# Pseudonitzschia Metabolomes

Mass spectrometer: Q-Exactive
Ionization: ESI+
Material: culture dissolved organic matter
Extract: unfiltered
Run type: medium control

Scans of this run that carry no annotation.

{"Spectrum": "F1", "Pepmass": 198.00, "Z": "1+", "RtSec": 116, "peak_list": [[156.9749,61],[166.0865,73],[174.9852,1000],[179.9907,36],[198.0012,349]]}

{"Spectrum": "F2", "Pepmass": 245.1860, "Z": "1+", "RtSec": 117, "peak_list": [[83.0858,42],[100.1122,963],[111.0440,40],[117.1389,75],[167.0706,21],[201.0340,36],[209.1651,233],[210.1494,35],[227.1760,101],[245.1862,1000]]}

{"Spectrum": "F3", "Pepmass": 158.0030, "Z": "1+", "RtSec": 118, "peak_list": [[78.9973,86],[97.0077,452],[106.9920,398],[125.0026,1000],[148.0186,20]]}

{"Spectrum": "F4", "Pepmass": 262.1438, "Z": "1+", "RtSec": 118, "peak_list": [[84.9599,5],[97.0645,5],[113.0597,5],[145.0888,19],[153.0551,6],[155.0709,17],[167.0703,13],[170.0812,5],[172.1122,50],[186.1282,13],[187.1361,24],[188.1437,38],[215.9842,24],[216.1389,235],[227.0915,12],[238.9456,7],[244.1355,6],[244.9643,6],[262.1440,1000]]}

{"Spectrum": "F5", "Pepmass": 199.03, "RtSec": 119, "peak_list": [[78.9973,34],[97.0077,176],[106.9920,376],[125.0026,1000],[158.0031,434],[175.9859,32],[176.0136,285]]}

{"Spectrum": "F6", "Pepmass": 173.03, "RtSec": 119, "peak_list": [[90.9033,23],[97.0078,26],[99.0034,109],[109.0650,24],[122.0194,615],[132.0037,194],[149.9407,67],[150.0144,1000]]}

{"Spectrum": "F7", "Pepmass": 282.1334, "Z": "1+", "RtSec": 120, "peak_list": [[80.0496,15],[91.0543,8],[93.0700,14],[94.0653,17],[105.0700,26],[107.0856,20],[109.0649,8],[111.0806,22],[119.0856,7],[121.1010,8],[126.0550,8],[131.0858,18],[132.0808,25],[133.0649,12],[134.0963,9],[149.0963,96],[151.0755,103],[160.0757,30],[161.0964,9],[163.1118,13],[164.0708,11],[172.0602,12],[176.1072,23],[178.0864,142],[190.1227,12],[191.1068,75],[194.1178,109],[206.0812,18],[209.1179,17],[218.1180,20],[222.1127,32],[224.0921,155],[236.1284,312],[240.1234,60],[264.1230,23],[282.1335,1000]]}

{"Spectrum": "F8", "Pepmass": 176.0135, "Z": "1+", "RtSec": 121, "peak_list": [[78.9973,36],[97.0077,251],[106.9921,352],[125.0026,1000],[148.0186,38],[158.0031,227],[176.0136,156]]}

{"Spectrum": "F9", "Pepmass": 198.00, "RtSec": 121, "peak_list": [[151.0626,21],[156.9746,54],[166.0864,155],[170.0816,32],[174.9852,1000],[179.9904,33],[180.0658,21],[180.1384,31],[198.0011,335]]}

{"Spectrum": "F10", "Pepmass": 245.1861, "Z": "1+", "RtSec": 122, "peak_list": [[83.0858,36],[100.1122,955],[111.0440,25],[117.1388,66],[209.1652,234],[210.1493,42],[227.1759,94],[245.1862,1000]]}

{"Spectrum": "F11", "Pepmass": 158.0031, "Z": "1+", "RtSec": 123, "peak_list": [[78.9972,85],[97.0077,432],[106.9920,395],[125.0025,1000],[148.0185,21]]}

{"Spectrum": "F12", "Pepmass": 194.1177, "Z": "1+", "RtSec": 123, "peak_list": [[107.0492,30],[135.0442,416],[147.1173,20],[148.0757,10],[148.1122,98],[166.0870,9],[170.9734,12],[176.0339,10],[176.0710,36],[176.1071,202],[194.1178,1000]]}

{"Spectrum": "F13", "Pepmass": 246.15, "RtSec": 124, "peak_list": [[100.1122,101],[101.1155,91],[210.1686,44],[211.1522,8],[228.1794,21],[231.1249,17],[246.1492,1000]]}

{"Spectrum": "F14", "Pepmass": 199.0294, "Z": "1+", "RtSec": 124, "peak_list": [[78.9973,30],[97.0077,180],[106.9921,374],[125.0027,1000],[148.0188,22],[158.0031,444],[175.9862,28],[176.0136,302]]}

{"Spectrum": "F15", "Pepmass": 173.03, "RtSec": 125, "peak_list": [[90.9033,24],[97.0077,23],[99.0034,109],[122.0194,604],[132.0037,192],[149.9407,61],[150.0144,1000]]}

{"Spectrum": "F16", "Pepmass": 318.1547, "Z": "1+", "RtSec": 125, "peak_list": [[80.0498,495],[83.0495,74],[98.0602,515],[111.0443,146],[122.0602,123],[129.0546,159],[140.0708,166],[158.0816,1000],[178.0862,48],[182.0812,105],[282.1333,75],[300.1437,159]]}

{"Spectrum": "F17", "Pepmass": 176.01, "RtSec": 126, "peak_list": [[78.9973,38],[97.0077,260],[106.9921,357],[125.0026,1000],[148.0186,40],[158.0031,220],[176.0136,162]]}

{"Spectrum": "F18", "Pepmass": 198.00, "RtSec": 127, "peak_list": [[85.0649,32],[124.0758,40],[152.0702,24],[156.9748,52],[166.0864,40],[170.0813,60],[174.9852,1000],[179.9904,28],[180.0657,23],[180.1384,38],[198.0012,350]]}

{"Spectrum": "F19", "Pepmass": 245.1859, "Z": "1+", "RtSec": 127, "peak_list": [[83.0856,46],[100.0756,61],[100.1122,839],[111.0442,28],[117.1387,72],[209.1650,216],[210.1488,36],[227.1759,106],[245.1861,1000]]}

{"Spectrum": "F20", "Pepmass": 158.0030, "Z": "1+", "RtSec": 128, "peak_list": [[78.9972,78],[97.0077,427],[106.9920,391],[125.0025,1000],[148.0185,23]]}

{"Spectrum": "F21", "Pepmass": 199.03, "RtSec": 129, "peak_list": [[78.9973,29],[97.0077,184],[106.9921,394],[125.0027,1000],[148.0184,20],[158.0031,438],[175.9871,23],[176.0136,297]]}

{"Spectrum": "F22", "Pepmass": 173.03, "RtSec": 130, "peak_list": [[90.9032,25],[97.0077,27],[99.0033,111],[122.0193,625],[132.0036,193],[149.9406,65],[150.0143,1000],[154.9798,23]]}

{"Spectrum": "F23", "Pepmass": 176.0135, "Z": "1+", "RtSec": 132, "peak_list": [[78.9972,41],[97.0077,253],[106.9921,367],[125.0026,1000],[130.0080,21],[148.0187,42],[158.0031,235],[176.0136,158]]}

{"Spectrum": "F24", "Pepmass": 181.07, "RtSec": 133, "peak_list": [[91.0543,1000],[93.0699,24],[107.0491,24],[111.9686,35],[119.0493,643],[121.1009,21],[129.9790,24],[133.0652,36],[135.0808,39],[139.9827,20],[153.0665,21],[181.0685,918]]}

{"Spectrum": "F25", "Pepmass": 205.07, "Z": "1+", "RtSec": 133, "peak_list": [[78.9973,75],[97.0078,510],[106.9919,43],[123.0234,224],[125.0028,127],[128.9516,26],[133.0077,442],[135.0235,74],[146.9618,33],[151.0184,1000],[153.0341,87],[159.0809,27],[161.0395,25],[163.9408,36],[167.0496,62],[177.0347,34],[179.0497,938],[181.9511,35],[195.0452,35]]}

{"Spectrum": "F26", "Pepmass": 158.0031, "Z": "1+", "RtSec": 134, "peak_list": [[78.9972,85],[97.0077,435],[106.9920,393],[125.0025,1000],[148.0186,23],[158.0030,20]]}

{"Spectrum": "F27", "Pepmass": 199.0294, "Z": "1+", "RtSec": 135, "peak_list": [[78.9972,32],[97.0077,183],[106.9920,372],[125.0026,1000],[148.0188,22],[158.0031,431],[175.9845,21],[176.0136,289],[197.0766,21]]}

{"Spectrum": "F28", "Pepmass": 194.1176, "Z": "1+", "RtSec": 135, "peak_list": [[107.0493,31],[124.0507,20],[135.0442,466],[142.9787,12],[148.0757,12],[148.1122,20],[149.0712,10],[170.9739,20],[176.0346,12],[176.0703,24],[176.1071,76],[194.1182,1000]]}

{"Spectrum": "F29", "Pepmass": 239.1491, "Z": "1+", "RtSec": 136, "peak_list": [[89.0599,1000],[107.0703,24],[133.0861,401],[151.0968,32],[177.1130,41],[221.1308,42]]}

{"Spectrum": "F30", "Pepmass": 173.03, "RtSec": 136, "peak_list": [[97.0077,25],[99.0034,112],[122.0194,616],[132.0037,193],[149.9407,60],[150.0144,1000]]}

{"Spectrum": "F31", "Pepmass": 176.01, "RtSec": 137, "peak_list": [[78.9973,43],[97.0077,268],[106.9921,363],[125.0027,1000],[148.0187,44],[158.0031,222],[176.0136,156]]}

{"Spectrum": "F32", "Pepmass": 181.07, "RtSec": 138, "peak_list": [[91.0543,1000],[111.9687,23],[119.0493,638],[133.0648,31],[135.0806,25],[181.0685,883]]}

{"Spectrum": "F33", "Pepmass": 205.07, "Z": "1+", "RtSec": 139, "peak_list": [[78.9976,59],[97.0077,456],[99.0443,37],[106.9923,51],[123.0234,212],[125.0027,116],[128.9511,47],[131.0857,22],[133.0076,444],[135.0233,73],[139.0345,84],[146.9607,30],[147.0240,41],[151.0183,1000],[153.0335,86],[159.0805,35],[161.0399,41],[163.0350,46],[163.9406,86],[165.0145,55],[165.0339,108],[167.0505,52],[177.0339,21],[179.0498,849],[179.0662,186],[181.9508,60],[187.0871,40]]}

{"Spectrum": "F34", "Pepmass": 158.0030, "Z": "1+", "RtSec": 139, "peak_list": [[78.9972,79],[97.0077,422],[106.9920,384],[125.0026,1000],[148.0186,23]]}

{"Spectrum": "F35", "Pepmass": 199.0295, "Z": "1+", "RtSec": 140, "peak_list": [[78.9973,33],[97.0077,187],[106.9921,398],[114.0914,32],[125.0027,1000],[148.0187,21],[158.0031,450],[176.0136,322]]}

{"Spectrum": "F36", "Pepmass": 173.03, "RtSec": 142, "peak_list": [[97.0078,28],[99.0033,107],[122.0193,637],[132.0037,188],[149.9406,51],[150.0144,1000]]}

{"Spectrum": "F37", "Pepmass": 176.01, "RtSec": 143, "peak_list": [[78.9973,37],[97.0077,255],[106.9920,354],[125.0026,1000],[130.0079,21],[148.0186,40],[158.0031,233],[176.0136,160]]}

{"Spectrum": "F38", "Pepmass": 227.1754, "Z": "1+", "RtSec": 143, "peak_list": [[79.0545,25],[81.0700,8],[83.0854,6],[93.0699,8],[95.0491,6],[96.0808,174],[97.0648,10],[100.0755,9],[100.1122,259],[107.0857,18],[109.0645,7],[111.0438,8],[111.0802,7],[113.1073,32],[114.0915,120],[121.0647,19],[123.0803,19],[124.0760,6],[126.0549,6],[128.0704,9],[135.0805,6],[137.0599,7],[149.0601,7],[151.0755,7],[153.0545,6],[153.0907,6],[163.0753,18],[167.0703,25],[181.0857,17],[184.9690,8],[185.9697,19],[191.0701,9],[208.9544,6],[209.0800,9],[209.1652,271],[227.1757,1000]]}

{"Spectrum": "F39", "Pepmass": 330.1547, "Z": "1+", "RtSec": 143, "peak_list": [[93.0701,32],[106.0652,31],[107.0858,95],[108.0805,33],[112.0394,46],[119.0856,88],[121.1012,50],[124.0753,32],[126.0552,37],[133.1015,29],[146.0963,34],[147.0809,38],[148.0609,52],[152.0705,125],[161.0965,86],[175.1117,49],[177.0546,31],[184.1122,30],[185.0963,36],[190.1230,30],[192.1009,46],[198.0403,45],[198.0760,88],[200.0920,187],[202.1229,332],[203.1064,106],[220.1337,293],[230.1181,169],[248.1282,748],[266.1075,36],[266.1386,805],[276.1222,242],[294.1338,460],[312.1104,58],[312.1436,1000],[330.1541,458]]}

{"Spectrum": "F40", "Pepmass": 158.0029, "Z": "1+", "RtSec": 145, "peak_list": [[78.9972,85],[97.0077,427],[106.9920,396],[125.0025,1000],[148.0185,23]]}
